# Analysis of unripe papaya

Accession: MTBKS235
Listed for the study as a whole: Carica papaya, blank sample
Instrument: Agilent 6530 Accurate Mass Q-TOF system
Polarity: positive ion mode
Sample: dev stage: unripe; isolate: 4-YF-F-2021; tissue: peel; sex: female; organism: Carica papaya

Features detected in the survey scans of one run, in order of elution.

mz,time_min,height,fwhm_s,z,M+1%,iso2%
158.000,11.82,2.8e3,37,-,-,-
137.963,11.82,1.3e3,5,-,-,-
140.953,11.83,2.9e3,4,-,-,-
100.934,11.83,1.5e3,11,-,-,-
204.985,11.83,1.2e3,2,-,-,-
200.000,11.84,2.3e3,29,-,-,-
150.045,11.84,1.2e3,7,-,-,-
172.970,11.85,1.3e3,7,-,-,-
133.066,11.85,2.3e3,3,-,-,-
959.964,11.85,1.9e3,21,-,-,-
186.963,11.85,1.3e3,2,-,-,-
131.929,11.86,1.5e3,21,-,-,-
204.982,11.87,1.2e3,2,-,-,-
186.967,11.88,1.2e3,1,-,-,-
154.968,11.88,1.6e3,2,-,-,-
191.954,11.89,2.1e3,3,-,-,-
114.982,11.90,2.0e3,25,-,-,-
315.106,11.90,1.4e3,1,-,-,-
189.968,11.90,1.5e3,4,-,-,-
505.002,11.90,1.2e3,1,-,-,-
176.027,11.93,1.3e3,12,-,-,-
204.981,11.93,1.3e3,2,-,-,-
139.965,11.93,1.8e3,20,-,-,-
111.984,11.94,1.2e3,10,-,-,-
124.963,11.94,1.2e3,9,-,-,-
157.966,11.96,2.1e3,43,-,-,-
98.979,11.97,1.4e3,5,-,-,-
140.953,11.98,2.3e3,4,-,-,-
130.925,11.99,1.5e3,19,-,-,-
172.974,12.00,1.3e3,4,-,-,-
98.972,12.00,1.2e3,2,-,-,-
204.983,12.01,1.5e3,9,-,-,-
186.961,12.01,1.4e3,4,-,-,-
170.045,12.01,1.2e3,9,-,-,-
315.107,12.05,2.2e3,20,-,-,-
169.050,12.06,2.4e3,21,-,-,-
331.102,12.06,1.2e3,10,-,-,-
134.062,12.06,1.2e3,17,-,-,-
383.011,12.07,2.2e3,23,-,-,-
170.045,12.08,1.2e3,9,-,-,-
142.960,12.09,1.8e3,1,-,-,-
98.977,12.09,1.3e3,13,-,-,-
156.968,12.09,1.2e3,1,-,-,-
463.977,12.09,1.4e3,16,-,-,-
143.959,12.10,1.6e3,56,-,-,-
142.962,12.12,1.6e3,4,-,-,-
204.986,12.13,1.4e3,2,-,-,-
100.934,12.13,1.5e3,11,-,-,-
189.965,12.15,1.3e3,7,-,-,-
186.964,12.18,1.3e3,3,-,-,-
100.937,12.18,1.2e3,2,-,-,-
237.978,12.19,1.5e3,4,-,-,-
199.999,12.20,1.9e3,26,-,-,-
150.045,12.20,1.4e3,8,-,-,-
112.957,12.21,1.5e3,11,-,-,-
233.982,12.21,1.2e3,3,-,-,-
99.926,12.25,1.3e3,36,-,-,-
111.983,12.25,1.5e3,26,-,-,-
142.961,12.25,1.7e3,9,-,-,-
312.089,12.25,1.7e3,6,-,-,-
186.963,12.25,1.3e3,3,-,-,-
131.928,12.25,1.3e3,4,-,-,-
59.050,12.26,1.2e3,12,-,-,-
77.501,12.28,1.3e3,6,-,-,-
154.967,12.30,1.2e3,18,-,-,-
186.967,12.31,1.4e3,2,-,-,-
176.026,12.32,1.2e3,1,-,-,-
124.962,12.33,1.3e3,7,-,-,-
111.986,12.35,1.2e3,2,-,-,-
191.954,12.35,2.5e3,32,-,-,-
189.967,12.35,1.2e3,2,-,-,-
98.977,12.37,1.4e3,3,-,-,-
154.967,12.37,1.2e3,13,-,-,-
150.044,12.37,1.4e3,4,-,-,-
237.978,12.38,1.3e3,3,-,-,-
139.965,12.39,1.8e3,12,-,-,-
131.929,12.42,1.4e3,13,-,-,-
191.957,12.42,2.0e3,1,-,-,-
131.932,12.42,1.2e3,1,-,-,-
158.000,12.44,2.5e3,16,-,-,-
113.964,12.44,1.6e3,9,-,-,-
233.985,12.45,1.3e3,5,-,-,-
139.963,12.45,1.6e3,1,-,-,-
186.964,12.46,1.2e3,5,-,-,-
189.964,12.47,1.3e3,7,-,-,-
98.972,12.48,1.2e3,2,-,-,-
186.964,12.49,1.6e3,2,-,-,-
131.931,12.49,1.6e3,2,-,-,-
176.028,12.49,1.2e3,2,-,-,-
121.138,12.50,1.7e3,21,-,-,-
204.984,12.51,1.3e3,24,-,-,-
150.045,12.52,1.4e3,16,-,-,-
158.000,12.52,2.1e3,3,-,-,-
98.961,12.52,1.2e3,3,-,-,-
176.027,12.53,1.2e3,8,-,-,-
191.954,12.53,2.4e3,23,-,-,-
186.959,12.53,1.4e3,2,-,-,-
122.054,12.54,2.4e3,21,-,-,-
99.968,12.55,1.4e3,23,-,-,-
222.951,12.56,1.3e3,1,-,-,-
116.052,12.57,2.7e3,7,-,-,-
100.932,12.57,1.2e3,4,-,-,-
130.925,12.57,1.7e3,35,-,-,-
189.966,12.58,1.3e3,8,-,-,-
204.983,12.58,1.5e3,4,-,-,-
99.968,12.59,1.3e3,27,-,-,-
159.971,12.59,1.2e3,3,-,-,-
99.966,12.59,1.2e3,4,-,-,-
172.969,12.60,1.2e3,4,-,-,-
186.963,12.62,1.4e3,8,-,-,-
139.966,12.63,1.5e3,16,-,-,-
158.000,12.63,2.4e3,13,-,-,-
114.983,12.63,1.8e3,33,-,-,-
140.954,12.64,2.7e3,14,-,-,-
186.961,12.68,1.4e3,3,-,-,-
204.984,12.69,1.4e3,10,-,-,-
131.930,12.70,1.6e3,26,-,-,-
176.029,12.70,1.2e3,20,-,-,-
100.932,12.72,1.4e3,6,-,-,-
99.929,12.72,1.2e3,2,-,-,-
189.965,12.72,1.5e3,4,-,-,-
182.981,12.76,2.4e3,2,-,-,-
237.976,12.76,1.4e3,3,-,-,-
99.926,12.76,1.3e3,15,-,-,-
189.966,12.77,1.4e3,1,-,-,-
186.961,12.77,1.2e3,2,-,-,-
182.983,12.79,2.6e3,9,-,-,-
70.958,12.81,1.2e3,24,-,-,-
142.962,12.83,1.8e3,8,-,-,-
186.964,12.83,1.3e3,4,-,-,-
139.968,12.83,1.6e3,2,-,-,-
233.984,12.84,1.4e3,4,-,-,-
114.982,12.85,1.5e3,38,-,-,-
237.977,12.85,1.9e3,2,-,-,-
204.982,12.85,1.6e3,4,-,-,-
189.966,12.87,1.4e3,3,-,-,-
222.954,12.88,1.2e3,13,-,-,-
130.925,12.88,1.4e3,10,-,-,-
122.053,12.89,2.5e3,21,-,-,-
158.000,12.89,2.6e3,13,-,-,-
112.960,12.90,1.2e3,2,-,-,-
200.001,12.90,1.6e3,2,-,-,-
237.981,12.90,1.6e3,3,-,-,-
142.961,12.93,1.5e3,7,-,-,-
186.960,12.93,1.2e3,1,-,-,-
237.978,12.94,1.5e3,2,-,-,-
694.139,12.95,1.2e3,5,-,-,-
182.982,12.95,2.9e3,41,-,-,-
150.045,12.95,1.6e3,10,-,-,-
139.965,12.96,1.5e3,8,-,-,-
204.981,12.96,1.5e3,3,-,-,-
199.999,12.96,1.9e3,32,-,-,-
111.984,12.97,1.2e3,23,-,-,-
130.924,12.97,1.3e3,2,-,-,-
189.965,12.99,1.4e3,7,-,-,-
113.963,13.02,2.0e3,33,-,-,-
157.966,13.03,2.3e3,39,-,-,-
191.954,13.04,2.2e3,29,-,-,-
70.958,13.04,1.4e3,9,-,-,-
112.957,13.04,1.3e3,12,-,-,-
142.962,13.04,1.5e3,7,-,-,-
139.966,13.05,1.4e3,23,-,-,-
98.973,13.05,1.2e3,2,-,-,-
130.926,13.06,1.4e3,12,-,-,-
158.000,13.08,2.2e3,5,-,-,-
204.983,13.10,1.4e3,9,-,-,-
131.930,13.11,1.6e3,13,-,-,-
176.026,13.13,1.2e3,3,-,-,-
237.978,13.14,1.2e3,5,-,-,-
186.962,13.17,1.2e3,9,-,-,-
142.962,13.18,1.7e3,12,-,-,-
131.931,13.18,1.8e3,2,-,-,-
199.999,13.19,1.6e3,9,-,-,-
130.966,13.21,2.2e3,48,-,-,-
204.984,13.22,1.2e3,7,-,-,-
130.925,13.23,1.3e3,17,-,-,-
112.960,13.23,1.2e3,3,-,-,-
121.138,13.23,1.7e3,9,-,-,-
99.926,13.23,1.2e3,11,-,-,-
122.053,13.25,2.9e3,21,-,-,-
154.967,13.25,1.2e3,9,-,-,-
186.966,13.27,1.4e3,4,-,-,-
150.045,13.30,1.6e3,4,-,-,-
199.999,13.31,1.7e3,25,-,-,-
131.929,13.31,1.5e3,8,-,-,-
70.957,13.31,1.2e3,1,-,-,-
189.965,13.32,1.2e3,6,-,-,-
154.968,13.33,1.2e3,5,-,-,-
111.984,13.34,1.3e3,9,-,-,-
142.962,13.35,1.4e3,6,-,-,-
204.982,13.37,1.3e3,7,-,-,-
122.053,13.38,2.4e3,21,-,-,-
131.930,13.38,2.0e3,7,-,-,-
114.982,13.39,1.5e3,31,-,-,-
139.965,13.41,1.4e3,7,-,-,-
128.951,13.41,2.6e3,75,-,-,-
113.963,13.42,1.8e3,27,-,-,-
191.954,13.42,1.9e3,15,-,-,-
154.966,13.42,1.2e3,4,-,-,-
124.962,13.43,1.3e3,15,-,-,-
186.958,13.44,1.3e3,4,-,-,-
959.959,13.44,1.4e3,3,-,-,-
121.138,13.47,1.9e3,21,-,-,-
186.963,13.48,1.2e3,3,-,-,-
59.050,13.48,1.2e3,17,-,-,-
112.958,13.49,1.3e3,8,-,-,-
172.972,13.52,1.4e3,13,-,-,-
112.958,13.52,1.4e3,11,-,-,-
113.964,13.59,1.8e3,6,-,-,-
99.926,13.60,1.4e3,16,-,-,-
154.967,13.64,1.2e3,7,-,-,-
191.955,13.66,1.2e3,6,-,-,-
114.981,13.67,1.4e3,11,-,-,-
131.930,13.69,1.3e3,18,-,-,-
182.983,13.69,2.5e3,4,-,-,-
59.050,13.70,1.8e3,13,-,-,-
186.965,13.70,1.3e3,2,-,-,-
99.926,13.71,1.2e3,5,-,-,-
112.957,13.72,1.3e3,15,-,-,-
100.932,13.72,1.2e3,10,-,-,-
142.962,13.74,1.5e3,20,-,-,-
199.999,13.74,1.4e3,21,-,-,-
121.139,13.76,1.6e3,8,-,-,-
98.962,13.79,1.3e3,2,-,-,-
117.935,13.79,1.6e3,26,-,-,-
99.926,13.82,1.4e3,21,-,-,-
186.958,13.84,1.5e3,5,-,-,-
142.963,13.86,1.3e3,10,-,-,-
176.930,13.87,1.6e3,31,-,-,-
77.502,13.89,1.2e3,2,-,-,-
114.982,13.90,1.5e3,8,-,-,-
186.962,13.91,1.4e3,5,-,-,-
154.966,13.91,1.7e3,7,-,-,-
124.963,13.94,1.3e3,8,-,-,-
98.011,13.98,1.3e3,3,-,-,-
154.968,14.01,1.2e3,2,-,-,-
70.958,14.01,1.2e3,17,-,-,-
186.955,14.03,1.3e3,2,-,-,-
182.981,14.03,2.4e3,8,-,-,-
131.929,14.05,1.4e3,13,-,-,-
142.964,14.06,1.2e3,2,-,-,-
142.960,14.06,1.2e3,6,-,-,-
130.966,14.08,2.1e3,63,-,-,-
186.960,14.08,1.4e3,6,-,-,-
959.964,14.08,1.5e3,21,-,-,-
122.053,14.09,2.8e3,22,-,-,-
124.962,14.10,1.2e3,44,-,-,-
384.248,14.14,2.7e3,6,-,-,-
172.974,14.15,1.4e3,5,-,-,-
142.962,14.15,1.2e3,4,-,-,-
157.966,14.16,2.4e3,77,-,-,-
182.980,14.16,2.0e3,12,-,-,-
131.930,14.16,1.3e3,23,-,-,-
114.980,14.19,1.3e3,8,-,-,-
186.959,14.23,1.5e3,7,-,-,-
117.935,14.23,1.4e3,24,-,-,-
128.952,14.24,2.9e3,108,-,-,-
367.149,14.25,1.2e3,5,-,-,-
113.963,14.25,1.7e3,41,-,-,-
142.962,14.25,1.5e3,19,-,-,-
199.999,14.28,1.3e3,17,-,-,-
98.969,14.28,1.2e3,2,-,-,-
114.981,14.30,1.3e3,7,-,-,-
112.957,14.33,1.6e3,23,-,-,-
182.983,14.33,1.8e3,1,-,-,-
209.138,14.36,2.2e3,7,-,-,-
114.091,14.37,2.9e3,8,-,-,-
200.000,14.38,1.3e3,5,-,-,-
77.502,14.39,1.2e3,5,-,-,-
296.169,14.39,1.2e3,4,-,-,-
139.962,14.39,1.2e3,3,-,-,-
117.091,14.40,1.5e3,5,-,-,-
182.983,14.40,1.9e3,3,-,-,-
114.982,14.41,1.3e3,10,-,-,-
121.139,14.41,1.5e3,4,-,-,-
959.960,14.41,1.4e3,2,-,-,-
111.984,14.42,1.6e3,70,-,-,-
229.154,14.43,1.5e3,9,-,-,-
117.935,14.44,1.6e3,40,-,-,-
419.247,14.45,2.3e3,8,-,-,-
186.959,14.47,1.5e3,10,-,-,-
99.926,14.48,1.3e3,29,-,-,-
126.962,14.50,1.3e3,3,-,-,-
112.958,14.50,1.3e3,10,-,-,-
959.964,14.52,1.3e3,18,-,-,-
172.974,14.52,1.2e3,8,-,-,-
87.925,14.53,2.2e3,22,-,-,-
98.966,14.53,1.3e3,4,-,-,-
200.001,14.57,1.3e3,2,-,-,-
136.062,14.57,1.2e3,5,-,-,-
186.957,14.59,1.4e3,6,-,-,-
112.957,14.62,1.6e3,11,-,-,-
419.245,14.62,1.5e3,3,-,-,-
200.000,14.63,1.4e3,14,-,-,-
154.967,14.63,1.2e3,15,-,-,-
99.928,14.64,1.2e3,2,-,-,-
232.978,14.65,1.4e3,8,-,-,-
111.985,14.67,1.4e3,2,-,-,-
59.050,14.68,2.1e3,24,-,-,-
142.961,14.68,1.3e3,4,-,-,-
296.170,14.68,1.7e3,4,-,-,-
147.042,14.70,1.2e3,7,-,-,-
117.091,14.71,2.0e3,6,-,-,-
419.249,14.71,1.3e3,3,-,-,-
99.926,14.73,1.2e3,8,-,-,-
182.981,14.74,2.0e3,13,-,-,-
146.059,14.74,1.2e3,6,-,-,-
142.965,14.75,1.2e3,2,-,-,-
135.101,14.75,1.3e3,10,-,-,-
189.073,14.76,1.3e3,5,-,-,-
232.981,14.76,1.3e3,2,-,-,-
172.970,14.76,1.3e3,3,-,-,-
209.091,14.76,1.2e3,3,-,-,-
113.963,14.77,1.8e3,32,-,-,-
209.094,14.78,1.7e3,1,-,-,-
114.981,14.79,1.2e3,10,-,-,-
206.102,14.80,1.2e3,1,-,-,-
186.959,14.83,1.2e3,4,-,-,-
186.958,14.86,1.4e3,1,-,-,-
172.968,14.87,1.3e3,2,-,-,-
99.926,14.87,1.3e3,9,-,-,-
186.956,14.90,1.3e3,2,-,-,-
112.957,14.92,1.3e3,9,-,-,-
182.981,14.95,1.9e3,14,-,-,-
130.967,14.95,2.0e3,45,-,-,-
131.929,14.95,1.2e3,14,-,-,-
694.139,14.96,1.3e3,10,-,-,-
218.101,14.99,2.2e3,5,-,-,-
112.957,15.02,1.6e3,8,-,-,-
99.926,15.03,1.4e3,9,-,-,-
231.169,15.03,2.4e3,5,-,-,-
131.930,15.05,1.2e3,5,-,-,-
142.962,15.06,1.2e3,5,-,-,-
70.958,15.06,1.2e3,20,-,-,-
109.943,15.08,1.2e3,7,-,-,-
186.959,15.10,1.3e3,7,-,-,-
116.976,15.10,1.2e3,3,-,-,-
154.967,15.13,1.2e3,8,-,-,-
130.968,15.13,1.6e3,4,-,-,-
182.980,15.14,2.0e3,19,-,-,-
113.962,15.15,1.5e3,5,-,-,-
300.201,15.21,2.0e3,4,-,-,-
142.963,15.21,1.4e3,1,-,-,-
283.174,15.21,1.7e3,4,-,-,-
199.999,15.22,1.2e3,8,-,-,-
385.232,15.23,2.0e3,5,-,-,-
186.956,15.23,1.5e3,5,-,-,-
99.926,15.23,1.2e3,6,-,-,-
109.944,15.25,1.2e3,4,-,-,-
117.935,15.25,1.6e3,12,-,-,-
147.043,15.27,1.4e3,6,-,-,-
186.959,15.29,1.3e3,3,-,-,-
155.153,15.33,1.5e3,8,-,-,-
124.963,15.35,1.2e3,28,-,-,-
135.101,15.35,2.2e3,19,-,-,-
112.957,15.35,1.3e3,13,-,-,-
412.280,15.36,2.8e3,5,-,-,-
130.966,15.36,1.7e3,27,-,-,-
163.075,15.42,1.2e3,5,-,-,-
186.957,15.42,1.3e3,6,-,-,-
131.930,15.43,1.7e3,9,-,-,-
182.980,15.44,1.9e3,5,-,-,-
422.103,15.44,1.3e3,3,-,-,-
122.053,15.44,2.9e3,20,-,-,-
121.138,15.44,1.6e3,20,-,-,-
400.123,15.45,2.0e3,5,-,-,-
186.959,15.49,1.4e3,8,-,-,-
139.968,15.50,1.2e3,2,-,-,-
154.968,15.50,1.2e3,2,-,-,-
154.967,15.55,1.3e3,3,-,-,-
157.966,15.56,1.8e3,26,-,-,-
131.931,15.56,1.2e3,5,-,-,-
113.963,15.57,1.7e3,51,-,-,-
182.978,15.58,1.5e3,6,-,-,-
312.167,15.60,1.3e3,2,-,-,-
182.982,15.62,1.6e3,3,-,-,-
130.968,15.63,1.4e3,2,-,-,-
182.979,15.66,1.7e3,23,-,-,-
99.927,15.67,1.3e3,4,-,-,-
177.056,15.68,1.4e3,2,-,-,-
117.935,15.68,1.4e3,66,-,-,-
186.958,15.75,1.3e3,3,-,-,-
131.930,15.76,1.4e3,25,-,-,-
112.957,15.78,1.6e3,8,-,-,-
96.961,15.81,2.2e3,102,-,-,-
272.185,15.82,1.6e3,5,-,-,-
130.158,15.83,1.2e3,4,-,-,-
186.957,15.84,1.5e3,2,-,-,-
121.138,15.87,1.4e3,2,-,-,-
77.502,15.88,1.2e3,1,-,-,-
99.926,15.89,1.3e3,14,-,-,-
344.227,15.89,1.4e3,3,-,-,-
391.158,15.89,1.4e3,4,-,-,-
157.966,15.90,1.8e3,30,-,-,-
154.966,15.91,1.4e3,7,-,-,-
130.967,15.96,1.5e3,40,-,-,-
504.244,15.99,2.9e3,6,-,-,-
420.257,16.04,2.0e3,5,-,-,-
77.502,16.06,1.4e3,3,-,-,-
186.959,16.09,1.2e3,4,-,-,-
